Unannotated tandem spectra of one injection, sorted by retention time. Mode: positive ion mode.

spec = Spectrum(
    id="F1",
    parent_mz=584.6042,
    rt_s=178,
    mz=np.array([124.078, 134.095, 135.097, 148.112, 180.100, 210.112, 224.123, 329.235, 361.213, 375.229]),
    rel=np.array([24, 100, 25, 41, 22, 42, 19, 19, 41, 67])
)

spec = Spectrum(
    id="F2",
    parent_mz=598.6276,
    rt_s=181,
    mz=np.array([134.095, 148.109, 210.113, 210.149, 224.127, 347.232, 375.226, 385.141, 389.242, 528.480]),
    rel=np.array([100, 60, 25, 30, 73, 50, 100, 27, 23, 33])
)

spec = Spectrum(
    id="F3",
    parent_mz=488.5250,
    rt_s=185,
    mz=np.array([223.149, 236.137, 251.102, 413.267, 414.266, 470.281, 471.294, 472.299, 485.225, 486.275]),
    rel=np.array([26, 25, 26, 95, 33, 52, 52, 32, 28, 100])
)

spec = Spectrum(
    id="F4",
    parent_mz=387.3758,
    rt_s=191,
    mz=np.array([136.976, 177.091, 215.260, 227.122, 230.898, 308.974, 310.046, 325.222, 361.191, 378.118]),
    rel=np.array([49, 45, 41, 61, 42, 100, 39, 46, 44, 47])
)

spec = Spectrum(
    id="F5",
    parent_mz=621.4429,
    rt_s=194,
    mz=np.array([193.085, 355.166, 362.136, 406.125, 407.134, 413.203, 414.197, 445.230, 459.244, 464.113]),
    rel=np.array([20, 22, 40, 100, 25, 28, 20, 27, 22, 39])
)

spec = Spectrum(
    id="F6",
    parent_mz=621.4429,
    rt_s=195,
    mz=np.array([236.033, 319.218, 336.088, 338.186, 362.138, 406.127, 407.131, 445.227, 464.114, 469.770]),
    rel=np.array([46, 25, 34, 31, 41, 100, 46, 41, 30, 26])
)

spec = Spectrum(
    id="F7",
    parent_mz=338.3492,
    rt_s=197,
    mz=np.array([179.961, 197.973, 225.088, 250.110, 256.187, 257.970, 259.139, 260.968, 278.170, 280.096]),
    rel=np.array([67, 53, 33, 30, 47, 48, 31, 41, 100, 33])
)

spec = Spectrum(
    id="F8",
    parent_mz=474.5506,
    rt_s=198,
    mz=np.array([134.094, 180.103, 277.156, 330.161, 349.914, 354.157, 378.998, 388.798, 416.922, 474.557]),
    rel=np.array([43, 50, 100, 40, 40, 41, 38, 40, 39, 43])
)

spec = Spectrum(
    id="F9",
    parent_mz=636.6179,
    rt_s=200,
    mz=np.array([150.088, 254.135, 255.085, 316.135, 363.206, 413.195, 575.313, 577.337, 634.345, 634.405]),
    rel=np.array([32, 40, 44, 37, 37, 36, 41, 40, 100, 65])
)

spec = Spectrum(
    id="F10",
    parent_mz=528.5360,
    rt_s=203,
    mz=np.array([246.073, 250.998, 266.172, 301.366, 373.216, 453.084, 468.278, 479.236, 494.014, 526.276]),
    rel=np.array([62, 67, 68, 74, 68, 66, 98, 78, 62, 100])
)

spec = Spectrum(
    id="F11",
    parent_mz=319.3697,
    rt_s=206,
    mz=np.array([134.978, 162.973, 163.977, 164.965, 180.982, 181.986, 231.013, 240.986, 243.107, 243.129]),
    rel=np.array([11, 100, 30, 17, 20, 17, 11, 71, 14, 11])
)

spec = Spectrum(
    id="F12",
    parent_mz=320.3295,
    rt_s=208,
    mz=np.array([138.065, 162.971, 163.983, 164.975, 175.022, 180.983, 182.981, 204.108, 240.986, 264.115]),
    rel=np.array([8, 100, 8, 8, 7, 36, 7, 8, 36, 8])
)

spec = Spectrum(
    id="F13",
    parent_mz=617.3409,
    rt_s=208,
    mz=np.array([394.044, 416.121, 452.091, 453.093, 454.085, 559.324, 581.078, 582.081, 583.071, 614.376]),
    rel=np.array([24, 18, 64, 29, 19, 37, 100, 40, 67, 19])
)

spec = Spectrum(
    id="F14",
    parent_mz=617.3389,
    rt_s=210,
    mz=np.array([264.031, 366.183, 394.049, 452.091, 453.097, 559.320, 581.080, 582.084, 583.073, 584.076]),
    rel=np.array([17, 16, 23, 68, 23, 17, 100, 40, 42, 23])
)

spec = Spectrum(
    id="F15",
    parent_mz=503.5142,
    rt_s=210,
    mz=np.array([197.110, 228.159, 255.153, 271.115, 314.875, 329.157, 330.160, 388.206, 402.204, 448.050]),
    rel=np.array([80, 58, 100, 73, 71, 82, 67, 61, 54, 69])
)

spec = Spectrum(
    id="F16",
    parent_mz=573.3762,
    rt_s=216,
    mz=np.array([153.995, 172.008, 196.042, 214.051, 245.078, 367.039, 385.051, 386.059, 555.105, 557.107]),
    rel=np.array([46, 31, 95, 67, 35, 49, 100, 42, 54, 38])
)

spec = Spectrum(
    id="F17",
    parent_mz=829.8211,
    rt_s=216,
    mz=np.array([136.971, 392.203, 393.213, 413.212, 430.300, 535.280, 536.291, 553.278, 554.288, 680.711]),
    rel=np.array([48, 100, 46, 47, 54, 78, 66, 49, 62, 45])
)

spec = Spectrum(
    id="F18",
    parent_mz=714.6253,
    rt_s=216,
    mz=np.array([242.135, 303.037, 389.222, 474.332, 475.348, 476.344, 514.771, 608.882, 652.164, 699.223]),
    rel=np.array([49, 34, 35, 100, 36, 40, 34, 33, 33, 41])
)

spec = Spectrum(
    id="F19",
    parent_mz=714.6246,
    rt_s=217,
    mz=np.array([180.107, 197.038, 220.970, 242.144, 365.138, 378.126, 474.329, 475.337, 484.197, 689.831]),
    rel=np.array([34, 22, 24, 31, 22, 21, 100, 25, 21, 22])
)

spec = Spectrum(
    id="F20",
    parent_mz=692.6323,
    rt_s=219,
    mz=np.array([134.094, 150.091, 226.097, 232.094, 233.097, 308.123, 387.187, 461.220, 462.222, 623.344]),
    rel=np.array([8, 5, 10, 100, 17, 8, 6, 63, 14, 5])
)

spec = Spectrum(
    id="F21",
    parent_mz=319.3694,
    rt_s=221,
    mz=np.array([134.978, 162.972, 171.080, 180.983, 192.106, 240.986, 241.986, 263.107, 267.066, 292.085]),
    rel=np.array([10, 100, 8, 40, 9, 30, 15, 10, 10, 10])
)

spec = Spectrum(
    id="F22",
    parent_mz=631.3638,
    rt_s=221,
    mz=np.array([394.048, 466.105, 467.105, 468.100, 469.103, 479.055, 595.094, 596.096, 597.089, 598.091]),
    rel=np.array([11, 55, 31, 18, 8, 6, 100, 37, 43, 13])
)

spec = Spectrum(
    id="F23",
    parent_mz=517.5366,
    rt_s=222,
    mz=np.array([214.152, 229.917, 236.049, 257.987, 343.172, 401.208, 441.136, 455.119, 484.284, 489.020]),
    rel=np.array([44, 42, 42, 51, 100, 54, 42, 43, 42, 61])
)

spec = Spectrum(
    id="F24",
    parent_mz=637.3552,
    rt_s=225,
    mz=np.array([466.105, 468.099, 469.106, 470.116, 596.101, 597.089, 598.089, 599.091, 634.072, 635.063]),
    rel=np.array([22, 16, 30, 16, 29, 62, 63, 41, 49, 100])
)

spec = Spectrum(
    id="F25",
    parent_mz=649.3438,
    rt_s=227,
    mz=np.array([256.178, 319.226, 408.662, 563.164, 581.063, 611.067, 611.161, 612.067, 613.061, 647.047]),
    rel=np.array([11, 9, 9, 9, 9, 31, 10, 16, 28, 100])
)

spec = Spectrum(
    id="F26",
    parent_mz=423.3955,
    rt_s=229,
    mz=np.array([189.026, 288.040, 288.916, 324.060, 341.687, 356.167, 370.285, 385.149, 394.198, 412.718]),
    rel=np.array([54, 62, 100, 55, 53, 64, 62, 54, 55, 60])
)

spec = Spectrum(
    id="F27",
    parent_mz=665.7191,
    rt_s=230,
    mz=np.array([202.029, 437.183, 438.126, 439.218, 487.388, 578.125, 584.183, 626.982, 631.054, 645.450]),
    rel=np.array([91, 81, 85, 100, 92, 87, 85, 83, 92, 87])
)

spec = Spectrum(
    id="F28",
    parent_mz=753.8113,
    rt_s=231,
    mz=np.array([259.135, 337.076, 443.059, 561.346, 623.221, 631.659, 637.342, 663.715, 665.870, 706.024]),
    rel=np.array([100, 85, 78, 81, 76, 96, 76, 94, 80, 83])
)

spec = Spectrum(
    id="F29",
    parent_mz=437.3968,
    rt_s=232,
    mz=np.array([129.018, 141.104, 289.177, 305.111, 312.896, 327.137, 350.068, 357.140, 373.173, 430.195]),
    rel=np.array([64, 53, 66, 59, 61, 62, 55, 100, 60, 58])
)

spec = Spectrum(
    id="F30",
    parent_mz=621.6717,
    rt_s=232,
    mz=np.array([301.068, 358.159, 411.203, 518.047, 561.343, 562.342, 580.365, 606.318, 607.329, 619.099]),
    rel=np.array([28, 32, 79, 31, 100, 35, 29, 39, 48, 36])
)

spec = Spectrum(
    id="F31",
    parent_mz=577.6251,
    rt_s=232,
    mz=np.array([209.072, 220.065, 229.078, 381.195, 419.213, 436.932, 453.249, 482.249, 533.329, 575.878]),
    rel=np.array([100, 29, 28, 28, 46, 28, 35, 39, 28, 29])
)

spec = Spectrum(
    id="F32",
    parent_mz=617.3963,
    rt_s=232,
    mz=np.array([174.021, 185.153, 355.896, 386.966, 463.248, 474.342, 522.908, 559.292, 581.136, 583.117]),
    rel=np.array([63, 100, 55, 43, 51, 43, 41, 45, 41, 43])
)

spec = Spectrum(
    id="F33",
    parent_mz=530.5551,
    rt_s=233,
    mz=np.array([220.139, 318.177, 410.263, 425.179, 428.270, 468.270, 470.283, 472.290, 528.293, 528.393]),
    rel=np.array([6, 6, 5, 6, 7, 18, 16, 5, 100, 10])
)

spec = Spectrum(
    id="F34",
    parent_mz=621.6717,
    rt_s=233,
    mz=np.array([147.116, 211.068, 225.089, 242.098, 298.137, 408.182, 464.251, 562.343, 607.336, 618.366]),
    rel=np.array([34, 31, 32, 100, 32, 32, 46, 37, 57, 42])
)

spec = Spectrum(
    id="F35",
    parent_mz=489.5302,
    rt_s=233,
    mz=np.array([129.070, 145.100, 297.218, 306.199, 341.188, 388.288, 410.276, 430.297, 431.295, 487.277]),
    rel=np.array([23, 21, 17, 16, 17, 17, 17, 100, 40, 21])
)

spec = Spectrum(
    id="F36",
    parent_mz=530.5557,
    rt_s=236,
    mz=np.array([205.078, 222.926, 296.707, 362.114, 386.955, 437.182, 470.288, 471.286, 511.344, 528.295]),
    rel=np.array([18, 17, 16, 15, 16, 19, 100, 23, 24, 38])
)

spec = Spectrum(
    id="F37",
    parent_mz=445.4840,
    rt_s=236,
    mz=np.array([115.130, 122.098, 125.091, 229.009, 292.935, 335.128, 349.139, 355.045, 370.158, 387.264]),
    rel=np.array([56, 63, 56, 57, 100, 67, 59, 68, 59, 79])
)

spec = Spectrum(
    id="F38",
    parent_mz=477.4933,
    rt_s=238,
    mz=np.array([149.029, 295.173, 298.925, 326.157, 363.144, 382.199, 394.894, 439.724, 459.284, 475.255]),
    rel=np.array([11, 11, 11, 10, 11, 12, 11, 10, 10, 100])
)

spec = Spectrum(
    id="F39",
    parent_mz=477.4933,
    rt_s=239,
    mz=np.array([71.097, 190.900, 205.112, 257.154, 264.891, 281.170, 341.188, 343.194, 475.256, 475.326]),
    rel=np.array([6, 5, 6, 5, 5, 5, 10, 7, 100, 7])
)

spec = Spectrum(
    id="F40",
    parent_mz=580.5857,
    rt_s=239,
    mz=np.array([111.080, 118.935, 212.085, 268.108, 269.117, 295.203, 439.238, 553.320, 577.394, 578.364]),
    rel=np.array([32, 27, 100, 49, 46, 39, 28, 31, 28, 30])
)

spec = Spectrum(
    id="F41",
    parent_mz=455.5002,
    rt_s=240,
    mz=np.array([135.081, 168.100, 169.102, 301.191, 302.195, 303.204, 319.201, 320.203, 321.216, 322.216]),
    rel=np.array([22, 100, 26, 34, 17, 46, 54, 18, 51, 16])
)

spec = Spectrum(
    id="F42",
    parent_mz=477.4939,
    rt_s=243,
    mz=np.array([475.256]),
    rel=np.array([100])
)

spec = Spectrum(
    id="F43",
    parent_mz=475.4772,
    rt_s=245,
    mz=np.array([157.125, 196.019, 233.077, 319.203, 325.155, 327.160, 328.081, 341.183, 429.222, 473.321]),
    rel=np.array([27, 27, 29, 28, 40, 40, 28, 100, 35, 37])
)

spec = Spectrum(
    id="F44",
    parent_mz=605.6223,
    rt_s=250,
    mz=np.array([224.163, 225.168, 262.919, 365.151, 366.156, 379.190, 472.836, 494.257, 602.311, 603.300]),
    rel=np.array([36, 42, 24, 100, 33, 26, 22, 27, 53, 28])
)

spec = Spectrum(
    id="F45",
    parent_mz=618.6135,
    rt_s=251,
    mz=np.array([224.162, 352.172, 417.831, 430.799, 474.989, 500.358, 530.241, 531.227, 546.270, 616.316]),
    rel=np.array([32, 23, 22, 22, 23, 24, 48, 24, 25, 100])
)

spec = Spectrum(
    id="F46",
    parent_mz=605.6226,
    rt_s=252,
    mz=np.array([224.167, 225.168, 238.061, 245.889, 365.156, 366.159, 380.214, 571.714, 602.299, 603.301]),
    rel=np.array([51, 52, 38, 34, 100, 41, 36, 39, 53, 83])
)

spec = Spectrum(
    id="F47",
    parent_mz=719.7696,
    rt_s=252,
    mz=np.array([147.044, 166.905, 246.107, 254.115, 361.172, 362.176, 522.255, 523.256, 698.448, 699.471]),
    rel=np.array([16, 18, 46, 16, 100, 43, 47, 20, 30, 15])
)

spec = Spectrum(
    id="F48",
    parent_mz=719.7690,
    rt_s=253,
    mz=np.array([138.051, 246.108, 247.112, 361.172, 362.174, 363.172, 399.287, 522.259, 523.253, 698.464]),
    rel=np.array([22, 66, 9, 100, 42, 13, 10, 38, 12, 8])
)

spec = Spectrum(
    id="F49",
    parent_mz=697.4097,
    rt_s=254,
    mz=np.array([277.150, 474.331, 475.336, 512.109, 514.106, 619.178, 661.107, 663.112, 663.164, 665.171]),
    rel=np.array([26, 100, 43, 51, 27, 18, 50, 29, 25, 19])
)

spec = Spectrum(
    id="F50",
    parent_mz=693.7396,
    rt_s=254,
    mz=np.array([180.102, 196.133, 198.184, 224.128, 335.152, 474.331, 475.336, 512.112, 661.112, 662.106]),
    rel=np.array([12, 28, 24, 14, 17, 100, 19, 21, 23, 14])
)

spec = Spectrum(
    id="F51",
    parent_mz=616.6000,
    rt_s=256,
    mz=np.array([174.022, 224.165, 239.083, 265.097, 384.159, 474.226, 501.206, 530.237, 587.316, 614.297]),
    rel=np.array([16, 17, 14, 12, 14, 14, 15, 20, 16, 100])
)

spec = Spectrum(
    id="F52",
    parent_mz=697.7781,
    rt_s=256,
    mz=np.array([180.100, 196.132, 197.134, 198.182, 224.126, 225.132, 277.153, 308.223, 474.331, 475.332]),
    rel=np.array([22, 15, 6, 6, 40, 7, 9, 5, 100, 32])
)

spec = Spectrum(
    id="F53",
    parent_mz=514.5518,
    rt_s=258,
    mz=np.array([131.087, 181.101, 339.184, 350.894, 407.022, 449.153, 454.286, 456.155, 456.304, 511.817]),
    rel=np.array([37, 29, 100, 31, 33, 33, 32, 38, 35, 33])
)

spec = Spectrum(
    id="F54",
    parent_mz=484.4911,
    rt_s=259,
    mz=np.array([141.097, 163.061, 197.060, 223.082, 224.085, 274.137, 406.235, 424.247, 466.260, 482.251]),
    rel=np.array([47, 58, 51, 100, 61, 48, 69, 54, 69, 84])
)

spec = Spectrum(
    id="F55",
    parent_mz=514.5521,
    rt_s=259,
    mz=np.array([215.137, 242.177, 350.899, 365.259, 394.123, 410.265, 465.247, 468.252, 480.045, 512.298]),
    rel=np.array([53, 53, 100, 62, 62, 67, 51, 67, 56, 80])
)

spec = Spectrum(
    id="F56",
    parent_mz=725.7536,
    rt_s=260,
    mz=np.array([135.054, 246.104, 299.138, 430.246, 448.267, 545.318, 546.318, 547.325, 706.399, 722.436]),
    rel=np.array([23, 31, 28, 25, 33, 100, 45, 39, 47, 56])
)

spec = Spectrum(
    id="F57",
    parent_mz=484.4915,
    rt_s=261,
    mz=np.array([223.081, 236.089, 286.133, 288.136, 317.161, 346.160, 424.244, 430.125, 466.253, 482.243]),
    rel=np.array([100, 33, 26, 28, 33, 29, 55, 26, 32, 38])
)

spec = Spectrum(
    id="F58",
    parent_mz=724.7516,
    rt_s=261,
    mz=np.array([180.137, 362.177, 448.267, 449.273, 545.315, 546.326, 706.404, 707.411, 721.437, 722.430]),
    rel=np.array([30, 27, 38, 28, 100, 59, 100, 57, 34, 34])
)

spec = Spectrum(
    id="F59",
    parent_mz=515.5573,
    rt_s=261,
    mz=np.array([256.101, 257.156, 337.269, 412.883, 434.905, 439.147, 454.289, 496.031, 502.224, 513.334]),
    rel=np.array([82, 100, 69, 68, 68, 72, 78, 69, 68, 75])
)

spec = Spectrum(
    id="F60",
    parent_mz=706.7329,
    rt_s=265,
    mz=np.array([110.094, 180.136, 206.113, 246.113, 299.133, 430.251, 431.256, 461.305, 545.318, 546.317]),
    rel=np.array([29, 91, 31, 21, 52, 65, 21, 23, 100, 44])
)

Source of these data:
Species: Cyanobacteria
Instrument: maXis
Preparation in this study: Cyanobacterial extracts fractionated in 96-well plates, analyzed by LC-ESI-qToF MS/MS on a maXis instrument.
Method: LC-ESI-qToF MS/MS, maXis
Dataset: Cyanobacteria
